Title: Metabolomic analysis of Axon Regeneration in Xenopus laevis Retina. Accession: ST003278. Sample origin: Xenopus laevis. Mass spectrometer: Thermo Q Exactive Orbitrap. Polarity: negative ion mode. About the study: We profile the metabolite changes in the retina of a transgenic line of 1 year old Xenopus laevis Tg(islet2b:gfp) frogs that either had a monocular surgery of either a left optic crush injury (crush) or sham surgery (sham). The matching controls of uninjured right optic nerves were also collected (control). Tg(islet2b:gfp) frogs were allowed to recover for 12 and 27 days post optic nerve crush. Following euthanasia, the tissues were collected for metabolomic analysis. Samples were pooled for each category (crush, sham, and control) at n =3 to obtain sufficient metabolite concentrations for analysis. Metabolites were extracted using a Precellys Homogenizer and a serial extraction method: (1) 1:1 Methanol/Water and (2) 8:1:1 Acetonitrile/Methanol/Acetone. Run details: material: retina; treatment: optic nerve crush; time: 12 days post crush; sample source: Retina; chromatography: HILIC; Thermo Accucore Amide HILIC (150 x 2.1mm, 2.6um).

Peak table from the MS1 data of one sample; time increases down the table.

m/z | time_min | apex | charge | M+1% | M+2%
421.2266 | 2.65 | 4.8e5 | 1 | 24 | -
123.9009 | 2.65 | 4.3e5 | - | - | -
260.1404 | 2.65 | 3.6e5 | - | - | -
180.8115 | 2.65 | 3.6e5 | - | - | -
162.9814 | 2.65 | 3.5e5 | - | - | -
210.0612 | 2.65 | 3.4e5 | - | - | -
136.8608 | 2.65 | 3.0e5 | - | - | -
220.7664 | 2.65 | 2.4e5 | - | - | -
138.8590 | 2.65 | 2.3e5 | - | - | -
182.8097 | 2.65 | 2.2e5 | - | - | -
372.1300 | 2.65 | 2.1e5 | - | - | -
386.0745 | 2.65 | 2.0e5 | - | - | -
188.9324 | 2.65 | 1.9e5 | - | - | -
345.1833 | 2.65 | 1.7e5 | - | - | -
87.7190 | 2.65 | 1.6e5 | - | - | -
259.0010 | 2.65 | 1.4e5 | - | - | -
180.8988 | 2.65 | 1.3e5 | - | - | -
186.0012 | 2.66 | 3.6e5 | - | - | -
172.0909 | 2.66 | 3.5e5 | - | - | -
189.8573 | 2.66 | 3.2e5 | - | - | -
118.0133 | 2.66 | 3.0e5 | - | - | -
836.5239 | 2.66 | 3.0e5 | - | - | -
139.0008 | 2.66 | 1.7e5 | - | - | -
204.7909 | 2.66 | 1.5e5 | - | - | -
87.7155 | 2.66 | 1.3e5 | - | - | -
170.8699 | 2.66 | 1.2e5 | - | - | -
73.9692 | 2.66 | 1.1e5 | - | - | -
182.8959 | 2.66 | 1.0e5 | - | - | -
168.9885 | 2.66 | 8.5e4 | - | - | -
164.0038 | 2.66 | 7.7e4 | - | - | -
164.8352 | 2.68 | 4.2e5 | - | - | -
111.0187 | 2.68 | 3.5e5 | - | - | -
194.9879 | 2.68 | 1.7e5 | - | - | -
145.9406 | 2.68 | 1.4e5 | - | - | -
87.7116 | 2.68 | 1.3e5 | - | - | -
336.0777 | 2.68 | 1.2e5 | - | - | -
152.9244 | 2.70 | 1.2e5 | - | - | -
328.1279 | 2.70 | 1.1e5 | - | - | -
87.7093 | 2.70 | 7.2e4 | - | - | -
116.0205 | 2.70 | 7.2e4 | - | - | -
87.7129 | 2.72 | 1.9e5 | - | - | -
789.4020 | 2.72 | 1.5e5 | - | - | -
91.4903 | 2.72 | 1.2e5 | - | - | -
789.4179 | 2.72 | 1.0e5 | - | - | -
142.8956 | 2.73 | 1.4e5 | - | - | -
178.9765 | 2.73 | 1.3e5 | - | - | -
204.9435 | 2.73 | 1.3e5 | - | - | -
173.0812 | 2.73 | 9.4e4 | - | - | -
258.9845 | 2.77 | 5.8e4 | - | - | -
87.7128 | 2.79 | 1.4e5 | - | - | -
126.9792 | 2.79 | 6.3e4 | - | - | -
91.4904 | 2.80 | 1.6e5 | - | - | -
90.5177 | 2.80 | 1.5e5 | - | - | -
87.7152 | 2.80 | 1.0e5 | - | - | -
138.9792 | 2.82 | 1.2e5 | - | - | -
91.0798 | 2.82 | 8.1e4 | - | - | -
87.7178 | 2.82 | 6.5e4 | - | - | -
255.8219 | 2.84 | 3.8e5 | - | - | -
131.0338 | 2.84 | 3.5e5 | - | - | -
258.0463 | 2.84 | 1.7e5 | - | - | -
87.7172 | 2.84 | 1.5e5 | - | - | -
171.0070 | 2.86 | 2.9e5 | - | - | -
136.0272 | 2.86 | 2.0e5 | - | - | -
116.9273 | 2.86 | 1.7e5 | - | - | -
259.8161 | 2.86 | 1.3e5 | - | - | -
128.0342 | 2.86 | 1.1e5 | - | - | -
173.0041 | 2.86 | 9.1e4 | - | - | -
162.9019 | 2.86 | 7.5e4 | - | - | -
790.5394 | 2.86 | 7.4e4 | - | - | -
83.0237 | 2.86 | 6.9e4 | - | - | -
257.8190 | 2.87 | 4.0e5 | - | - | -
172.0833 | 2.87 | 3.8e5 | - | - | -
289.0678 | 2.87 | 2.0e5 | - | - | -
206.0123 | 2.87 | 1.1e5 | - | - | -
182.0329 | 2.87 | 8.2e4 | - | - | -
231.0706 | 2.87 | 7.9e4 | - | - | -
311.9748 | 2.87 | 6.2e4 | - | - | -
130.0498 | 2.89 | 1.2e5 | - | - | -
175.0603 | 2.89 | 6.5e4 | - | - | -
922.5613 | 2.91 | 4.6e5 | - | - | -
134.0461 | 2.91 | 7.4e4 | - | - | -
91.4910 | 2.93 | 9.4e4 | - | - | -
188.8967 | 2.93 | 7.3e4 | - | - | -
127.0389 | 2.93 | 6.0e4 | - | - | -
72.9918 | 2.93 | 4.7e4 | - | - | -
84.9498 | 2.94 | 4.5e5 | - | - | -
218.1029 | 2.94 | 3.7e5 | - | - | -
182.0393 | 2.94 | 2.4e5 | - | - | -
789.4547 | 2.94 | 1.4e5 | - | - | -
325.1842 | 2.94 | 1.4e5 | - | - | -
924.5754 | 2.98 | 1.6e5 | - | - | -
101.0231 | 3.00 | 1.1e5 | - | - | -
91.0149 | 3.01 | 2.1e5 | - | - | -
90.9852 | 3.01 | 2.0e5 | - | - | -
876.5757 | 3.01 | 1.5e5 | - | - | -
87.7182 | 3.01 | 6.9e4 | - | - | -
220.0991 | 3.01 | 5.7e4 | - | - | -
422.2301 | 3.03 | 5.5e4 | - | - | -
391.1888 | 3.07 | 3.8e5 | - | - | -
117.0545 | 3.07 | 3.3e5 | - | - | -
